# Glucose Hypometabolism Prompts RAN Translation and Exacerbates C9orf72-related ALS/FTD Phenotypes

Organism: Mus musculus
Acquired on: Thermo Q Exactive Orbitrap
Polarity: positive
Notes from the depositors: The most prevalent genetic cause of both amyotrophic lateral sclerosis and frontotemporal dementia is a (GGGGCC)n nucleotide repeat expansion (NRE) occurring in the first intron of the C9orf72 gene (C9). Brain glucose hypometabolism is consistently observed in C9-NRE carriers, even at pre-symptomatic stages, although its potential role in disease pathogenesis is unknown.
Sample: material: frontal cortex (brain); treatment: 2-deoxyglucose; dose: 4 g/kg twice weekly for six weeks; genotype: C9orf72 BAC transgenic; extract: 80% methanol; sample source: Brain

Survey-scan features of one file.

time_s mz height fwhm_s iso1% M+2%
429 284.109 1.2e5 6 - -
429 279.095 1.1e5 6 - -
429 103.063 1.0e5 10 - -
429 152.547 9.9e4 10 - -
429 322.101 8.3e4 6 - -
429 254.093 8.2e4 11 - -
429 337.106 7.1e4 5 - -
429 366.078 3.8e4 12 - -
430 220.064 4.3e5 10 - -
430 181.039 2.8e5 14 - -
430 145.055 2.3e5 10 - -
430 249.600 2.1e5 8 - -
430 211.087 1.6e5 11 - -
430 200.045 1.6e5 12 - -
430 258.090 1.4e5 7 - -
430 208.574 1.3e5 6 - -
430 342.614 8.6e4 4 - -
430 366.140 7.4e4 7 - -
430 212.045 6.5e4 6 - -
430 338.072 4.5e4 13 - -
430 92.070 4.3e4 12 - -
430 276.120 3.4e4 11 - -
430 87.044 3.3e4 10 - -
430 96.029 3.1e4 16 - -
431 172.025 2.6e5 16 - -
431 246.130 2.6e5 12 - -
431 139.017 2.1e5 16 - -
431 212.070 2.0e5 7 - -
431 203.066 1.5e5 7 - -
431 146.165 1.4e5 22 - -
431 260.093 1.2e5 7 - -
431 170.096 1.0e5 55 - -
431 229.090 9.0e4 6 - -
433 231.039 4.1e5 20 - -
433 301.090 2.7e5 7 - -
433 358.117 2.3e5 6 - -
433 287.134 1.6e5 18 - -
433 115.069 9.6e4 13 - -
433 287.131 8.7e4 22 - -
433 247.096 6.3e4 17 - -
433 197.077 6.2e4 10 - -
433 371.150 5.9e4 12 - -
434 272.066 4.4e5 20 - -
434 180.044 2.0e5 23 - -
434 347.126 1.6e5 19 - -
434 349.168 1.3e5 12 - -
434 176.128 1.2e5 12 - -
434 272.594 1.2e5 8 - -
434 206.161 1.1e5 24 - -
434 115.086 9.7e4 31 - -
434 367.122 9.3e4 7 - -
434 82.048 8.2e4 39 - -
434 231.051 6.8e4 11 - -
434 165.113 5.4e4 10 - -
434 251.185 3.6e4 14 - -
435 216.088 2.4e5 8 - -
435 145.049 1.5e5 11 - -
435 233.585 1.3e5 6 - -
435 295.146 1.1e5 9 - -
435 188.061 7.2e4 11 - -
435 329.621 6.9e4 6 - -
435 178.129 6.5e4 20 - -
435 84.044 6.4e4 13 - -
435 200.034 5.8e4 16 - -
436 130.050 4.4e5 13 - -
436 116.070 3.6e5 16 - -
436 239.082 3.2e5 9 - -
436 248.088 2.6e5 7 - -
436 290.109 2.5e5 10 - -
436 294.140 2.2e5 10 - -
436 225.094 2.0e5 10 25 -
436 730.165 1.9e5 9 29 -
436 159.061 1.5e5 7 - -
436 224.579 1.4e5 8 - -
436 275.098 1.2e5 7 - -
436 271.144 1.1e5 23 - -
436 263.588 1.1e5 5 - -
436 130.123 9.5e4 16 - -
436 256.088 7.9e4 12 - -
436 137.070 6.5e4 7 - -
436 235.114 5.6e4 8 - -
436 396.151 5.2e4 7 - -
436 267.055 4.9e4 6 - -
437 296.109 3.0e5 9 - -
437 127.086 2.3e5 18 - -
437 139.080 1.5e5 40 - -
437 305.114 1.2e5 10 - -
437 303.083 1.1e5 10 - -
437 155.026 1.1e5 19 - -
437 385.025 9.9e4 6 - -
437 157.071 9.8e4 16 - -
437 390.135 7.5e4 12 - -
437 85.039 6.9e4 6 - -
437 231.094 5.6e4 9 - -
437 89.059 5.6e4 37 - -
437 273.069 5.4e4 29 - -
437 758.218 5.0e4 4 - -
437 96.064 4.3e4 10 - -
439 201.038 4.9e5 12 - -
439 116.045 4.5e5 22 - -
439 164.107 2.6e5 18 - -
439 135.091 1.4e5 25 - -
439 178.086 9.2e4 9 - -
439 152.070 7.3e4 25 - -
439 510.205 5.9e4 17 - -
439 193.143 5.9e4 29 - -
439 393.114 5.6e4 9 - -
439 431.181 4.0e4 7 - -
440 141.065 3.9e5 4 - -
440 257.096 3.1e5 22 - -
440 196.107 7.6e4 15 - -
440 216.078 5.9e4 14 - -
440 205.118 5.3e4 9 - -
440 198.209 5.2e4 14 - -
440 203.036 4.1e4 7 - -
440 135.055 3.8e4 24 - -
441 217.104 5.4e5 17 - -
441 347.138 1.6e5 9 - -
441 186.061 1.3e5 11 - -
441 300.114 9.6e4 19 - -
441 146.069 7.3e4 10 - -
441 322.186 6.5e4 17 - -
441 170.081 6.0e4 17 - -
441 178.143 5.7e4 14 - -
441 177.036 5.2e4 12 - -
441 180.106 4.4e4 17 - -
441 226.047 4.3e4 24 - -
442 575.247 1.8e5 15 23 -
442 114.127 1.1e5 49 - -
442 217.096 8.4e4 14 - -
442 221.135 7.2e4 12 - -
442 553.265 7.1e4 11 - -
442 164.143 6.9e4 30 - -
442 227.138 6.7e4 33 - -
442 507.168 6.4e4 15 - -
442 156.138 6.0e4 32 - -
442 275.159 5.1e4 14 - -
442 226.143 4.2e4 22 - -
444 174.098 2.4e5 12 - -
444 173.091 5.9e4 24 - -
444 299.135 3.5e4 7 - -
445 315.091 5.4e5 17 8 10
445 278.133 1.2e5 17 - -
445 139.094 1.0e5 14 - -
445 316.222 7.4e4 10 - -
445 125.107 6.9e4 30 - -
445 236.135 6.6e4 35 - -
445 150.091 5.3e4 20 - -
445 488.223 4.4e4 15 - -
445 127.050 4.2e4 30 - -
445 228.232 4.1e4 37 - -
445 131.118 3.9e4 26 - -
445 265.176 3.1e4 22 - -
445 138.066 3.0e4 24 - -
446 258.108 1.7e5 14 - -
446 365.127 1.5e5 14 19 -
446 335.189 1.0e5 14 - -
446 126.066 1.0e5 21 - -
446 204.995 9.3e4 39 - -
446 123.091 7.0e4 37 - -
446 313.042 6.3e4 19 - -
446 108.068 5.8e4 25 - -
446 126.102 5.2e4 20 - -
446 136.021 3.9e4 28 - -
446 139.123 3.7e4 24 - -
446 294.180 3.5e4 14 - -
446 233.914 3.1e4 18 - -
446 142.063 3.1e4 8 - -
446 130.061 3.1e4 10 - -
447 185.021 6.7e4 28 - -
447 136.087 5.1e4 16 - -
447 240.065 3.6e4 26 - -
449 204.086 1.2e5 18 - -
449 208.074 5.7e4 32 - -
449 428.149 5.6e4 13 - -
449 520.221 4.4e4 13 - -
449 218.033 3.0e4 14 - -
450 376.156 4.3e5 11 14 -
450 146.060 1.0e5 15 - -
450 204.133 9.3e4 14 - -
450 375.104 6.7e4 13 - -
450 162.008 5.0e4 14 - -
450 246.144 4.9e4 8 - -
450 231.170 4.6e4 15 - -
450 212.103 3.6e4 9 - -
450 166.054 3.4e4 25 - -
450 125.090 3.4e4 20 - -
451 398.138 3.5e5 14 14 -
451 302.145 2.8e5 11 12 -
451 199.080 2.4e5 13 - -
451 246.079 5.6e4 15 - -
451 177.098 5.1e4 13 - -
451 270.148 4.2e4 17 - -
451 230.185 3.9e4 16 - -
451 357.151 3.9e4 8 - -
452 367.142 5.0e5 15 16 -
452 245.089 7.5e4 10 - -
452 128.953 5.9e4 10 - -
452 183.061 5.9e4 21 - -
452 169.097 5.7e4 24 - -
